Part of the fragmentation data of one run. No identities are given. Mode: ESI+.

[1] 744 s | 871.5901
[158.961, 13.6]|[226.951, 31.8]|[227.959, 10.7]|
[294.937, 8.9]|[362.924, 9.9]|[430.908, 11.6]|
[441.299, 10.6]|[442.304, 7.2]|[460.270, 7.2]|
[475.008, 8.4]|[498.894, 11.7]|[520.239, 8.0]|
[533.254, 16.5]|[534.259, 40.0]|[566.888, 8.4]|
[566.934, 7.6]|[575.267, 8.0]|[592.269, 76.9]|
[593.276, 100.0]|[594.277, 51.2]|[595.287, 8.0]|
[600.884, 8.9]|[605.899, 8.5]|[634.864, 8.5]|
[668.861, 9.5]|[851.307, 7.2]|[868.741, 9.5]|
[869.563, 10.6]

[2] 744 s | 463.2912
[139.099, 15.9]|[149.024, 12.5]|[155.143, 14.9]|
[156.137, 14.5]|[158.960, 13.1]|[159.960, 13.1]|
[171.061, 14.2]|[184.100, 14.9]|[189.080, 12.8]|
[218.035, 14.9]|[221.099, 15.6]|[226.950, 48.1]|
[242.278, 15.9]|[259.908, 14.5]|[267.144, 18.7]|
[268.952, 12.1]|[324.897, 11.4]|[329.238, 13.5]|
[335.296, 12.5]|[337.128, 14.2]|[375.923, 14.5]|
[382.394, 19.0]|[387.117, 15.2]|[394.220, 17.7]|
[403.240, 17.0]|[460.483, 12.5]|[461.321, 13.1]|
[463.297, 100.0]

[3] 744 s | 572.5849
[158.960, 7.5]|[163.997, 8.0]|[167.107, 11.4]|
[185.120, 7.3]|[216.929, 8.4]|[226.954, 18.0]|
[240.130, 10.4]|[283.315, 7.6]|[302.981, 8.8]|
[304.969, 10.4]|[369.902, 9.2]|[372.161, 8.4]|
[439.497, 7.5]|[441.302, 8.6]|[503.282, 8.2]|
[503.483, 7.6]|[506.353, 7.8]|[508.155, 7.8]|
[509.196, 9.2]|[510.338, 8.2]|[510.544, 8.0]|
[530.528, 100.0]|[530.616, 9.4]|[531.531, 43.5]|
[532.544, 15.9]|[569.311, 21.0]|[570.320, 20.4]|
[570.603, 16.5]

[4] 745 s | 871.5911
[158.965, 12.4]|[226.950, 63.9]|[235.242, 6.5]|
[305.243, 7.2]|[332.956, 6.8]|[362.925, 19.8]|
[365.135, 6.9]|[408.338, 6.8]|[430.911, 18.8]|
[441.299, 9.8]|[498.893, 10.1]|[523.334, 7.9]|
[533.253, 40.5]|[534.248, 7.9]|[535.262, 8.9]|
[566.888, 18.2]|[592.266, 48.2]|[593.275, 100.0]|
[594.279, 42.0]|[595.279, 14.6]|[596.846, 7.9]|
[611.441, 8.1]|[648.350, 6.9]|[671.929, 6.6]|
[703.900, 7.4]|[787.845, 9.2]|[868.811, 7.2]|
[869.559, 7.9]

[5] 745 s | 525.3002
[103.071, 12.7]|[136.109, 12.7]|[158.962, 14.0]|
[228.946, 14.0]|[232.136, 15.2]|[253.065, 14.3]|
[265.966, 14.9]|[283.313, 14.3]|[287.318, 13.1]|
[320.865, 14.3]|[333.927, 18.9]|[338.370, 14.0]|
[345.934, 13.1]|[352.845, 14.3]|[356.259, 15.2]|
[388.837, 13.7]|[435.238, 13.4]|[454.231, 14.0]|
[454.689, 15.2]|[455.289, 15.2]|[490.321, 14.3]|
[517.025, 14.0]|[518.343, 16.2]|[521.160, 14.0]|
[522.329, 13.4]|[522.593, 100.0]|[523.270, 17.7]|
[523.601, 63.7]

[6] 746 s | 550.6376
[130.157, 10.2]|[150.138, 8.0]|[174.133, 10.8]|
[226.951, 18.3]|[240.271, 9.3]|[242.912, 8.3]|
[254.136, 7.3]|[254.276, 13.2]|[255.291, 8.8]|
[265.968, 9.1]|[271.149, 7.4]|[286.051, 7.3]|
[295.292, 7.3]|[298.305, 9.8]|[312.308, 7.4]|
[341.779, 7.6]|[413.182, 7.3]|[438.954, 9.8]|
[463.224, 9.3]|[464.513, 13.0]|[481.260, 16.6]|
[483.268, 7.6]|[485.302, 7.4]|[507.934, 7.6]|
[508.544, 100.0]|[509.545, 39.4]|[520.256, 8.0]|
[548.578, 8.1]

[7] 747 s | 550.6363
[130.168, 11.8]|[156.077, 9.3]|[178.120, 9.7]|
[197.979, 8.5]|[200.107, 11.6]|[214.112, 8.7]|
[226.950, 12.0]|[240.268, 8.3]|[254.285, 18.4]|
[270.314, 7.9]|[282.324, 10.6]|[298.345, 10.8]|
[324.955, 10.1]|[355.219, 8.5]|[358.365, 8.7]|
[392.152, 10.3]|[395.256, 9.9]|[465.196, 10.1]|
[466.244, 8.5]|[480.989, 8.1]|[481.265, 20.9]|
[484.224, 9.1]|[492.562, 8.9]|[497.126, 9.5]|
[508.543, 100.0]|[509.547, 39.6]|[548.361, 11.8]|
[548.638, 8.1]

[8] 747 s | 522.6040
[123.098, 58.2]|[127.145, 64.0]|[156.134, 50.0]|
[185.886, 100.0]|[204.958, 60.5]|[242.166, 47.7]|
[251.125, 100.0]|[252.966, 60.5]|[253.068, 50.0]|
[254.278, 48.8]|[265.964, 53.5]|[286.081, 51.2]|
[299.159, 53.5]|[322.946, 60.5]|[330.865, 67.4]|
[408.938, 58.2]|[442.304, 52.3]|[455.487, 62.8]|
[458.955, 46.5]|[463.305, 52.3]|[485.271, 47.7]|
[485.806, 62.8]|[488.314, 50.0]|[505.587, 64.0]|
[509.200, 54.7]|[519.798, 52.3]|[520.211, 54.7]|
[520.316, 60.5]

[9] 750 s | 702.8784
[106.962, 7.9]|[139.035, 7.3]|[150.127, 10.0]|
[158.963, 53.6]|[162.933, 7.4]|[216.916, 7.3]|
[226.952, 78.2]|[259.099, 10.0]|[265.964, 8.7]|
[272.898, 7.6]|[281.018, 8.1]|[305.170, 7.6]|
[362.925, 32.0]|[430.911, 100.0]|[431.914, 8.6]|
[432.915, 10.2]|[439.350, 8.4]|[498.894, 15.5]|
[502.304, 7.8]|[566.879, 10.4]|[570.830, 10.2]|
[579.271, 10.2]|[586.319, 8.1]|[634.880, 8.1]|
[698.467, 7.8]|[699.385, 10.5]|[699.429, 7.4]|
[699.729, 8.3]

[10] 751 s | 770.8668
[108.085, 9.8]|[129.988, 6.9]|[158.967, 35.5]|
[180.902, 9.3]|[195.013, 7.2]|[226.955, 100.0]|
[227.958, 25.7]|[251.026, 9.6]|[253.165, 7.8]|
[329.256, 7.2]|[362.935, 22.9]|[363.932, 7.2]|
[391.184, 6.6]|[430.920, 47.8]|[498.910, 42.4]|
[499.928, 7.1]|[502.923, 6.6]|[566.897, 28.7]|
[567.906, 10.5]|[568.904, 8.6]|[592.835, 6.9]|
[599.516, 6.6]|[634.887, 31.4]|[635.522, 6.9]|
[636.899, 7.8]|[703.888, 6.6]|[713.503, 6.9]|
[767.544, 7.8]

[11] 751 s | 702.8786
[136.125, 7.5]|[150.128, 12.0]|[158.966, 33.8]|
[226.956, 100.0]|[232.982, 7.3]|[244.966, 6.4]|
[252.900, 7.2]|[265.965, 6.6]|[287.972, 6.6]|
[294.945, 7.1]|[319.113, 7.3]|[350.804, 7.9]|
[362.933, 32.8]|[372.163, 7.1]|[374.258, 6.6]|
[430.924, 90.5]|[431.921, 6.9]|[432.942, 7.6]|
[498.913, 19.5]|[499.905, 8.1]|[545.438, 7.3]|
[566.901, 12.4]|[567.893, 6.2]|[570.319, 6.5]|
[634.906, 10.0]|[646.393, 6.2]|[673.425, 6.6]|
[702.874, 7.3]

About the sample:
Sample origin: Cyanobacteria
MS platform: maXis
Preparation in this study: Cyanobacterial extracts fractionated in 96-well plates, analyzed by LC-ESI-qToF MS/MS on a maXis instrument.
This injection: method: LC-ESI-qToF MS/MS, maXis
Dataset: Cyanobacteria
Repository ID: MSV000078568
